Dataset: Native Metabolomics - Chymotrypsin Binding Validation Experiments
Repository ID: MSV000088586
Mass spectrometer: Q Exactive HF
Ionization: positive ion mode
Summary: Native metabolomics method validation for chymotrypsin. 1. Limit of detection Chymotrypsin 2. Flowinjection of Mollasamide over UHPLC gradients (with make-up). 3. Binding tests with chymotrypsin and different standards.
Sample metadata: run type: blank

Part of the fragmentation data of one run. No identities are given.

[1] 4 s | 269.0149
73.047 67
91.058 49
254.961 51
267.000 100

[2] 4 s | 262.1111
73.048 33
91.058 46
221.085 10
239.095 100

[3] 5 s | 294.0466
216.852 6
216.878 11
252.981 3
266.999 5
268.983 5
269.015 100
270.998 4
271.031 28
285.010 42
287.026 6
294.046 8

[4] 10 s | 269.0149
62.999 17
73.047 28
83.063 17
87.934 21
91.058 48
93.018 22
93.055 24
254.961 42
266.998 100

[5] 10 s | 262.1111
73.048 32
91.058 47
221.085 9
239.095 100

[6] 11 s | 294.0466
91.058 4
216.873 16
252.983 4
267.000 3
268.983 4
269.015 100
269.048 4
271.031 36
285.010 45
287.024 7
294.046 8

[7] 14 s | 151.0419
69.058 100
75.044 28
81.070 42
82.053 56
86.024 40
95.085 44
105.070 44
109.065 95
109.102 46
110.079 32
123.080 47
151.042 80

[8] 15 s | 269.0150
73.047 26
91.057 58
192.121 16
219.234 17
254.960 38
266.998 100

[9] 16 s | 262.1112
73.047 34
91.058 47
221.084 8
239.095 100

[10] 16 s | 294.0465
216.866 11
216.892 7
231.963 3
252.983 3
267.000 6
268.980 7
269.015 100
270.763 3
271.030 31
285.010 38
287.027 8
294.047 8

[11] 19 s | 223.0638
57.071 19
59.050 37
67.055 20
69.045 23
71.050 21
73.029 18
73.065 25
79.055 19
81.070 25
89.060 56
95.086 32
121.101 29
149.023 24
164.922 18
177.070 18
209.059 27
221.049 23
223.065 100

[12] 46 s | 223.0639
69.045 21
91.058 19
137.071 24
149.024 20
180.868 21
207.032 24
223.064 100

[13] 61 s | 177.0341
98.976 45
111.024 4
114.983 4
116.986 40
121.008 13
132.974 7
134.997 28
135.023 14
139.018 22
145.008 4
149.024 12
153.007 5
153.034 33
153.968 8
153.981 5
154.029 6
163.018 100
177.034 3

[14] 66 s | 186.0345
121.008 9
139.019 10
163.018 64
181.029 100
186.035 4

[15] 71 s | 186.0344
87.896 5
121.008 10
121.017 3
139.018 14
162.995 4
163.018 67
181.029 100

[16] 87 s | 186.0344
69.910 3
69.949 3
121.008 8
139.018 10
145.010 3
162.994 4
163.018 63
181.029 100
186.036 5

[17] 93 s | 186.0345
121.008 9
130.123 5
139.018 13
163.019 66
181.029 100
186.034 7

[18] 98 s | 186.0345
57.071 5
94.107 3
121.008 11
130.123 5
139.018 12
163.018 68
173.194 4
181.029 100
186.034 5

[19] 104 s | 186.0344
51.081 3
57.071 4
121.008 9
130.123 5
139.018 12
147.989 3
163.018 65
181.029 100
186.035 6

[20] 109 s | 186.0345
121.008 8
130.123 4
139.019 9
162.993 3
163.018 56
181.029 100
186.034 6

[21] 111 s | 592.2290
57.071 12
70.289 4
74.097 100
216.714 25
315.423 4
518.228 4

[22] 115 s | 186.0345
57.071 6
121.008 6
130.123 4
139.018 9
163.018 50
181.029 100
186.034 5

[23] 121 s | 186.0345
57.071 4
121.008 8
130.123 6
139.019 10
162.994 4
163.018 62
181.029 100
186.034 8

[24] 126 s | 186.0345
121.008 9
130.123 3
139.018 10
162.994 3
163.018 58
181.029 100
186.034 6

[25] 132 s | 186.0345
121.008 9
139.019 11
163.018 61
181.029 100
186.035 6

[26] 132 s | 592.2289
57.071 8
74.097 100
247.142 5
303.339 9

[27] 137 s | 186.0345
121.008 10
139.019 9
163.018 63
181.029 100
186.035 5

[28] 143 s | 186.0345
121.008 9
139.018 11
163.019 60
181.029 100
186.034 5

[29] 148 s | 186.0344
121.008 8
139.018 11
163.018 59
181.029 100
186.035 6

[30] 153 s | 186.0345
121.008 9
139.018 11
163.018 63
181.029 100
186.034 5

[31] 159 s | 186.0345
121.008 8
139.018 11
163.018 59
181.029 100
186.035 5

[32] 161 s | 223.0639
54.998 23
137.071 42
195.783 23
223.064 100

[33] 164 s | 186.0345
121.008 9
139.018 11
163.018 62
181.029 100
186.034 5

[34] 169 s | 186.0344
121.008 9
139.018 11
163.018 61
181.029 100
186.034 5

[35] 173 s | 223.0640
69.045 33
91.058 37
101.959 23
137.072 25
223.065 100

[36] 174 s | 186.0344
121.008 9
139.018 10
163.018 61
181.029 100
186.035 5

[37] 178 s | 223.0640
50.998 20
52.070 21
66.055 22
69.046 34
137.071 33
149.023 23
169.865 21
223.064 100

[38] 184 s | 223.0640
56.894 24
58.986 23
69.045 46
149.024 34
209.013 30
223.064 100

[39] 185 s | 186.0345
121.008 9
139.018 11
163.018 63
181.029 100
186.035 5

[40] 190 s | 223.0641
62.998 27
69.045 41
118.024 30
137.071 35
149.025 38
186.089 30
209.011 35
223.065 100

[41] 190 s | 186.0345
121.008 9
139.018 10
163.018 60
181.029 100
186.035 4

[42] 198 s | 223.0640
69.045 25
84.041 22
91.058 33
137.071 24
223.063 100

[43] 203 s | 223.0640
54.966 17
67.094 17
69.046 38
73.048 20
91.058 26
95.050 18
102.101 17
137.072 27
204.960 21
223.064 100

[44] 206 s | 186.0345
121.008 8
139.018 10
163.018 62
181.029 100
186.034 5

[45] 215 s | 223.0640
69.046 37
73.048 34
91.058 66
209.012 45
223.063 100

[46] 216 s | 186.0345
121.008 9
139.018 11
163.018 60
181.029 100
186.035 5

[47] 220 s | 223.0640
69.045 56
91.058 29
223.064 100

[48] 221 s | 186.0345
121.008 9
139.018 12
163.018 62
181.029 100
186.035 5

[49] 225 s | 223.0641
59.999 20
62.949 18
73.047 19
91.058 24
137.071 20
149.024 26
200.988 17
209.012 25
223.064 100

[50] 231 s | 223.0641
60.960 20
69.045 32
91.058 26
137.071 32
149.024 23
156.817 20
207.033 20
223.063 100

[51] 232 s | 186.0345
121.008 9
139.018 10
163.018 63
181.029 100
186.034 5

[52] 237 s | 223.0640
66.065 28
69.046 30
73.047 47
137.071 45
223.065 100

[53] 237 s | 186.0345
121.008 9
139.018 10
163.018 61
181.029 100
186.035 5

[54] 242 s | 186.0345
121.008 10
139.018 11
163.018 63
181.029 100
186.034 4

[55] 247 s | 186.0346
121.008 8
139.018 11
163.018 61
181.029 100
186.035 5

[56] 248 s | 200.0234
74.097 8
75.100 6
89.985 6
98.976 78
104.011 5
116.986 76
134.997 52
139.018 6
140.002 7
153.007 10
177.033 49
192.911 9
195.045 100

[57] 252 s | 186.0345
121.008 9
139.018 11
163.018 65
181.029 100
186.035 5

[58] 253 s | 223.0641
69.045 41
103.976 23
137.071 35
204.960 30
209.011 29
209.252 25
221.162 59
223.063 100

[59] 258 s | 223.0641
69.045 39
71.071 33
73.048 39
80.105 27
84.960 34
221.148 72
223.063 100

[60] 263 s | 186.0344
121.008 9
139.018 11
163.018 60
181.029 100
186.035 5

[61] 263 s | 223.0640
62.020 24
69.045 48
69.060 33
137.071 36
207.033 46
221.157 70
223.064 100

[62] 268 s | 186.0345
121.008 8
139.018 10
163.018 57
181.029 100
186.034 5

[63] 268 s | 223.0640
64.005 19
69.045 28
89.081 18
91.058 34
114.061 19
158.984 18
207.033 26
223.063 100

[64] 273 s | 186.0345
121.008 8
139.018 10
163.018 59
181.029 100
186.034 5

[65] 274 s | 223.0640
69.045 54
97.050 29
137.071 39
205.107 37
207.033 32
217.825 30
223.063 100

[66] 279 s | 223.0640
69.053 36
91.058 67
137.071 46
204.961 36
223.064 100

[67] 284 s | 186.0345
121.008 8
139.018 11
163.018 64
181.029 100
186.034 5

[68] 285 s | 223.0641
69.045 42
73.048 29
91.058 28
93.864 25
101.029 28
223.063 100

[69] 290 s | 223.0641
69.045 28
91.058 35
108.885 22
137.071 26
150.912 22
223.064 100

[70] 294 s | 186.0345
121.008 9
139.019 11
163.018 61
181.029 100
186.035 5

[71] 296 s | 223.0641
68.937 22
69.045 42
91.058 41
95.050 29
126.923 26
178.089 33
179.937 23
223.064 100

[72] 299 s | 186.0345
121.008 9
139.018 10
163.018 61
181.029 100
186.034 5

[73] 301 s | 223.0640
69.045 36
83.930 26
137.071 24
149.023 28
172.158 26
221.174 47
223.064 100

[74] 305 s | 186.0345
121.008 8
139.018 11
163.018 58
181.029 100
186.035 4
